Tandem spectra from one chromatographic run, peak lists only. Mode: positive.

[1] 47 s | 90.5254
#peak_mz,relative abundance
79.017,0.08
87.003,0.20
88.023,1.00
88.039,0.15

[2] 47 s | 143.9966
#peak_mz,relative abundance
84.960,1.00
102.969,0.52
103.085,0.12
103.956,0.42
116.963,0.31
120.023,0.25
120.047,0.47
122.024,0.34
125.987,0.55
126.951,0.34
143.993,0.83

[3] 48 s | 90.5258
#peak_mz,relative abundance
79.021,0.25
79.522,0.30
80.033,0.02
88.023,1.00
88.669,0.09

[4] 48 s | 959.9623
#peak_mz,relative abundance
125.029,1.00
468.761,0.89
497.708,0.78
694.676,0.28
719.683,0.46
732.304,0.80
734.970,0.61
741.663,0.48
767.704,0.87
816.429,0.65
821.732,0.70
826.030,1.00
826.956,0.52
870.040,0.91

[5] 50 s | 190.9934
#peak_mz,relative abundance
87.041,0.15
107.955,0.14
119.050,0.29
121.968,0.16
126.971,0.16
132.989,0.18
139.983,0.25
143.995,0.22
145.107,0.16
149.965,0.37
162.009,0.15
166.984,0.16
167.978,1.00
169.012,0.20

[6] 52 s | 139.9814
#peak_mz,relative abundance
82.041,0.08
98.955,0.08
100.954,0.09
102.967,0.09
116.952,0.08
116.968,0.18
121.971,0.09
122.020,0.07
124.987,0.07
126.973,0.10
127.958,0.07
135.972,0.08
137.047,0.08
139.982,1.00

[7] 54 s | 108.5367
#peak_mz,relative abundance
77.999,0.97
95.009,0.66
96.009,1.00
98.021,0.83
98.893,0.29

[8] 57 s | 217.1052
#peak_mz,relative abundance
105.034,0.16
129.977,0.16
147.988,0.14
158.080,0.15
170.982,0.13
174.935,0.14
175.939,0.13
177.986,0.23
183.101,0.13
192.057,0.16
192.948,0.13
194.841,0.13
212.952,0.14
217.103,1.00

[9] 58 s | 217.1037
#peak_mz,relative abundance
100.073,0.58
113.985,0.35
125.983,0.39
147.990,0.37
157.928,0.45
176.933,0.35
181.052,0.34
190.959,0.48
194.941,0.58
195.055,0.54
197.998,0.42
201.113,0.46
205.938,0.37
217.103,1.00

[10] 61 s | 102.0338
#peak_mz,relative abundance
79.018,0.94
79.072,0.03
82.022,0.13
84.958,0.18
88.024,1.00
91.027,0.22
91.986,0.08
94.101,0.14
96.873,0.23
96.920,0.12
97.029,0.77
97.090,0.12
100.035,0.23
100.055,0.19

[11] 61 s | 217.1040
#peak_mz,relative abundance
96.086,0.21
99.042,0.34
113.961,0.28
125.992,0.08
133.924,0.19
176.929,0.22
190.062,0.25
190.116,0.24
194.947,0.24
195.942,0.05
196.014,0.17
207.003,0.31
212.967,0.22
217.107,1.00

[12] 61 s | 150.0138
#peak_mz,relative abundance
87.043,0.19
107.081,0.35
131.004,0.16
132.003,0.14
132.041,0.15
133.007,0.43
133.032,0.37
139.984,0.30
150.013,1.00

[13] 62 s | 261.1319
#peak_mz,relative abundance
89.058,0.24
144.990,0.32
162.009,0.35
162.037,0.34
178.942,0.31
202.800,0.22
210.990,0.36
213.975,0.24
215.035,0.22
220.959,0.25
237.087,0.23
242.134,0.21
254.934,0.39
261.131,1.00

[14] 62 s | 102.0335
#peak_mz,relative abundance
79.019,0.99
84.962,0.33
88.023,0.92
88.042,0.27
97.029,1.00

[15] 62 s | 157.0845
#peak_mz,relative abundance
84.961,0.66
107.923,0.07
116.972,0.45
121.974,0.87
125.005,0.62
139.966,0.45
145.069,0.94
147.049,0.66
147.971,1.00

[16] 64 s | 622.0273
#peak_mz,relative abundance
183.985,0.21
214.916,0.22
226.981,0.35
308.031,0.24
329.962,0.22
337.103,0.26
339.785,0.22
393.968,0.37
477.990,0.34
493.850,0.20
540.018,0.29
548.660,0.24
602.907,0.28
622.032,1.00

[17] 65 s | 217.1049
#peak_mz,relative abundance
84.961,0.19
113.965,0.26
141.004,0.22
173.060,0.22
176.928,0.18
176.963,0.20
183.131,0.18
185.097,0.25
192.999,0.21
194.943,0.52
200.002,0.20
212.961,0.28
213.960,0.20
217.106,1.00

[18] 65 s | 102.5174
#peak_mz,relative abundance
79.019,0.48
80.021,0.16
84.958,0.27
88.024,1.00
89.025,0.12
92.083,0.06
97.028,0.32
100.035,0.11

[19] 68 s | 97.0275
#peak_mz,relative abundance
78.317,0.10
79.001,1.00
89.593,0.10

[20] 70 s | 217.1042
#peak_mz,relative abundance
95.085,0.28
137.090,0.19
154.991,0.25
158.078,0.21
166.986,0.21
172.997,0.21
176.936,0.19
186.930,0.24
193.119,0.26
194.948,0.37
195.049,0.20
198.186,0.23
198.956,0.19
217.107,1.00

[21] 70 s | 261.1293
#peak_mz,relative abundance
119.049,0.19
128.981,0.20
143.995,0.20
145.006,0.24
161.089,0.17
163.111,0.18
171.099,0.23
192.043,0.29
203.034,0.19
211.137,0.17
219.000,0.26
238.942,0.20
258.855,0.16
261.133,1.00

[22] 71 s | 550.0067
#peak_mz,relative abundance
115.958,1.00
172.104,0.28
301.805,0.28
337.100,0.39
424.801,0.32
424.944,0.33
430.899,0.34
437.436,0.34
453.160,0.46
464.506,0.32
471.965,0.32
512.476,0.36
526.931,0.28
527.491,0.38

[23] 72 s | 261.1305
#peak_mz,relative abundance
130.981,0.29
149.092,0.18
180.019,0.25
195.986,0.22
199.893,0.25
203.031,0.21
204.965,0.26
213.997,0.21
214.152,0.25
219.054,0.20
223.233,0.22
232.934,0.18
242.003,0.27
261.131,1.00

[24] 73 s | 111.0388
#peak_mz,relative abundance
87.002,0.74
96.012,1.00
97.026,0.90
98.978,0.51
99.047,0.43

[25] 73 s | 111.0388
#peak_mz,relative abundance
79.016,0.56
87.004,1.00
87.039,0.42
88.006,0.26
88.021,0.87
97.029,0.78
97.877,0.09
99.014,0.94
100.034,0.65
101.959,0.38
106.012,0.36
109.024,0.49

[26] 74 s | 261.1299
#peak_mz,relative abundance
84.961,0.21
97.030,0.15
143.995,0.14
162.997,0.13
183.109,0.15
191.990,0.14
192.009,0.13
221.038,0.14
225.136,0.19
227.187,0.25
240.043,0.20
247.095,0.19
252.071,0.19
261.130,1.00

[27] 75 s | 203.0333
#peak_mz,relative abundance
102.054,0.31
121.031,0.35
131.970,0.35
143.997,1.00
145.006,0.29
158.964,0.28
159.016,0.39
162.007,0.29
162.977,0.28
173.141,0.26
179.021,0.30
181.038,0.37
189.133,0.28
193.973,0.26

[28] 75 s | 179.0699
#peak_mz,relative abundance
79.051,0.58
107.947,0.05
114.952,0.27
134.013,0.37
139.043,0.51
142.978,0.47
144.002,0.51
150.014,0.63
150.982,0.43
151.939,0.34
155.987,0.42
161.059,1.00
162.060,0.54
167.956,0.39

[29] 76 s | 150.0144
#peak_mz,relative abundance
75.098,0.03
87.050,0.37
87.083,0.18
88.017,0.34
89.061,0.48
101.018,0.03
110.006,0.25
113.101,0.42
127.014,0.36
132.000,0.25
132.980,0.28
150.015,1.00

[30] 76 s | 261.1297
#peak_mz,relative abundance
119.051,0.28
127.110,0.29
143.996,0.27
158.903,0.47
162.011,0.23
173.924,0.26
200.949,0.22
206.917,0.22
217.133,0.37
239.947,0.32
244.027,0.22
248.165,0.39
256.946,0.37
261.129,1.00

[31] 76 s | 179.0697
#peak_mz,relative abundance
84.964,0.45
85.909,0.38
97.992,0.38
98.986,0.40
102.947,0.53
115.969,0.41
131.986,0.45
140.950,0.39
155.985,0.43
159.973,0.46
161.056,1.00
162.005,0.42
163.068,0.54
165.988,0.48

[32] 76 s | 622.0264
#peak_mz,relative abundance
227.924,0.23
228.913,0.25
277.919,0.25
287.962,0.32
289.946,0.21
291.936,0.22
292.929,0.25
349.963,0.24
369.827,0.22
431.018,0.32
477.158,0.23
557.997,0.24
602.070,0.28
622.028,1.00

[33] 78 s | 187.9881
#peak_mz,relative abundance
83.087,0.50
97.967,0.45
101.961,0.56
105.934,0.52
128.945,0.56
135.042,0.48
137.990,0.47
147.195,0.52
147.992,0.41
155.962,0.44
159.968,0.46
165.980,1.00
177.140,0.56
181.948,0.43

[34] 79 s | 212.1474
#peak_mz,relative abundance
121.106,0.63
125.986,1.00
129.977,0.64
141.005,0.54
142.010,0.51
143.996,0.86
149.063,0.42
162.995,0.50
167.014,0.50
167.066,0.63
185.996,0.78
187.967,0.49
195.122,0.54
206.029,0.48

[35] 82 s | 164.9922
#peak_mz,relative abundance
84.960,0.56
87.954,0.45
95.046,0.50
97.932,0.48
100.930,0.34
101.983,0.40
124.079,0.47
129.975,0.35
136.950,0.39
142.959,0.38
147.972,1.00
152.979,0.50
159.988,0.25
162.013,0.16

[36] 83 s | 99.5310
#peak_mz,relative abundance
80.946,0.46
87.003,0.62
87.987,0.47
88.022,1.00
97.030,0.82
97.064,0.17

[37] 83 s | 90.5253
#peak_mz,relative abundance
79.017,0.39
88.000,0.34
88.022,1.00

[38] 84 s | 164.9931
#peak_mz,relative abundance
82.942,0.91
115.969,0.70
124.086,1.00
125.020,0.70
131.067,0.91
140.985,0.48
141.978,0.69
145.025,0.51
147.980,0.79
148.966,0.64
164.996,0.66

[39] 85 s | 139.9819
#peak_mz,relative abundance
82.028,0.11
95.048,0.10
98.955,0.16
102.972,0.09
108.957,0.04
115.967,0.06
116.964,0.13
117.967,0.06
121.972,0.13
122.968,0.06
126.964,0.07
127.959,0.09
134.977,0.08
139.981,1.00

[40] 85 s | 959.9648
#peak_mz,relative abundance
142.869,0.30
150.931,0.30
245.025,0.34
278.971,0.28
593.728,0.30
616.963,0.34
704.668,0.34
753.825,0.28
780.193,0.28
805.553,0.30
881.714,0.26
922.986,0.26
957.979,0.29
959.978,1.00

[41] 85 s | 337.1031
#peak_mz,relative abundance
150.080,0.30
151.101,0.40
215.078,0.26
218.835,0.32
227.061,0.30
248.852,0.26
274.920,0.23
291.125,0.23
301.905,0.25
313.149,0.21
333.659,0.18
335.186,0.22
335.248,0.13
337.099,1.00

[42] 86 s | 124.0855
#peak_mz,relative abundance
85.120,0.03
91.026,0.65
92.025,0.35
96.078,0.24
100.003,0.26
100.033,0.35
102.108,0.11
106.002,0.25
107.067,0.26
124.088,1.00

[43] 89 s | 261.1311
#peak_mz,relative abundance
143.995,0.26
144.988,0.23
162.007,0.16
164.055,0.23
188.925,0.14
216.980,0.14
217.101,0.22
220.022,0.14
220.052,0.19
221.056,0.18
222.005,0.24
235.951,0.18
243.912,0.21
261.133,1.00

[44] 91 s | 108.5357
#peak_mz,relative abundance
79.019,0.19
87.001,0.23
97.027,0.34
97.512,0.45
98.513,1.00
106.532,0.39

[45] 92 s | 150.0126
#peak_mz,relative abundance
104.003,0.28
128.014,0.37
132.001,0.39
133.094,0.33
134.940,0.51
136.018,0.47
136.928,0.30
150.011,1.00

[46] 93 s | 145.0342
#peak_mz,relative abundance
84.959,1.00
97.989,0.30
98.954,0.19
99.005,0.06
99.041,0.14
102.967,0.23
116.874,0.03
121.962,0.39
122.013,0.34
125.984,0.87
126.091,0.23
128.981,0.46

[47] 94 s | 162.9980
#peak_mz,relative abundance
116.003,0.26
116.971,0.27
118.964,0.19
121.970,0.23
134.070,0.30
139.980,1.00
140.028,0.10
143.018,0.38
145.957,0.31
147.992,0.44
149.979,0.27
160.055,0.25

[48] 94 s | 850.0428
#peak_mz,relative abundance
150.947,0.44
246.915,0.31
339.222,0.42
342.923,0.33
499.847,0.33
523.951,0.31
540.536,0.33
554.390,0.37
675.980,0.31
678.011,0.41
717.815,0.41
807.996,0.98
808.995,0.50
850.036,1.00

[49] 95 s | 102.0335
#peak_mz,relative abundance
79.017,0.68
80.015,0.10
84.959,0.12
88.022,1.00
88.060,0.04
91.025,0.11
96.998,0.12
97.028,0.48
98.857,0.05
100.034,0.15

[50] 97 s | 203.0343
#peak_mz,relative abundance
116.001,0.56
128.963,1.00
130.089,0.71
132.968,0.52
142.980,0.53
143.997,0.58
156.173,0.56
160.978,0.64
162.005,0.52
162.999,0.54
171.968,0.54
177.975,0.48
185.119,0.58
187.033,0.70

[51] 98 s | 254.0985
#peak_mz,relative abundance
87.042,1.00
100.992,0.49
108.044,0.45
133.092,0.62
164.901,0.65
167.994,0.67
172.097,0.54
177.111,0.48
202.910,0.51
213.919,0.65
226.878,0.45
230.912,0.44
235.917,0.48
239.148,0.50

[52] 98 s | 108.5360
#peak_mz,relative abundance
78.001,0.33
84.957,0.25
87.004,0.34
88.024,0.51
96.009,0.40
97.027,1.00
98.015,0.22
103.068,0.10
105.027,0.28
106.036,0.37
107.032,0.07

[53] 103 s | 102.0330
#peak_mz,relative abundance
79.017,0.63
81.014,0.12
84.986,0.03
88.023,1.00
90.020,0.14
91.021,0.12
94.872,0.08
97.029,0.58
98.029,0.15
102.033,0.13

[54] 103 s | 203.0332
#peak_mz,relative abundance
97.067,0.61
101.063,1.00
109.096,0.58
128.950,0.50
139.979,0.44
144.004,0.62
144.994,0.68
158.087,0.53
162.008,0.46
163.004,0.99
163.055,0.78
163.994,0.49
165.006,0.69
183.990,0.44

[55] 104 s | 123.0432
#peak_mz,relative abundance
79.019,0.91
88.023,0.65
89.029,0.39
91.025,0.36
94.068,0.38
97.028,0.35
99.079,0.13
99.874,0.26
100.033,1.00
101.112,0.13
102.030,0.27
104.011,0.42
111.039,0.26
123.042,0.24

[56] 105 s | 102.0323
#peak_mz,relative abundance
79.016,0.92
84.954,0.02
88.023,1.00
91.028,0.36
92.111,0.14
97.028,0.55
100.031,0.28

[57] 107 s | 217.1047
#peak_mz,relative abundance
105.031,0.21
143.997,0.21
148.976,0.26
154.993,0.25
158.921,0.25
165.011,0.19
174.940,0.21
175.941,0.28
176.950,0.27
185.070,0.24
194.949,0.21
204.056,0.18
212.956,0.24
217.105,1.00

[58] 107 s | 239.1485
#peak_mz,relative abundance
109.099,0.39
144.965,0.48
177.071,0.66
188.925,0.56
194.942,0.50
195.127,0.54
196.939,0.50
198.973,0.40
214.944,0.49
214.964,0.42
217.957,0.38
221.088,0.42
225.139,0.46
239.146,1.00

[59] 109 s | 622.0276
#peak_mz,relative abundance
161.056,0.21
196.086,0.19
209.988,0.20
245.937,0.20
246.925,0.30
287.938,0.20
409.054,0.17
415.969,0.19
420.488,0.28
421.349,0.19
455.979,0.18
510.196,0.18
600.150,0.20
622.034,1.00

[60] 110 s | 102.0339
#peak_mz,relative abundance
79.017,0.72
82.018,0.08
84.958,0.17
88.023,1.00
88.054,0.02
89.020,0.06
90.053,0.03
91.974,0.05
97.028,0.53
97.043,0.12
100.032,0.08
100.107,0.04

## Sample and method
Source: Pan troglodytes
Acquired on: maXis
Study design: Skin swabs from Hadza people and from chimpanzees, plus environmental items such as repellents, were profiled by untargeted LC-MS/MS. The design compares skin of different body sites and species against control blanks.
Preparation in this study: Skin swabs extracted; C18 reversed-phase LC-MS/MS, positive mode, maXis qTOF.
Method: C18 reversed-phase, positive mode, maXis
Material: skin swab
Data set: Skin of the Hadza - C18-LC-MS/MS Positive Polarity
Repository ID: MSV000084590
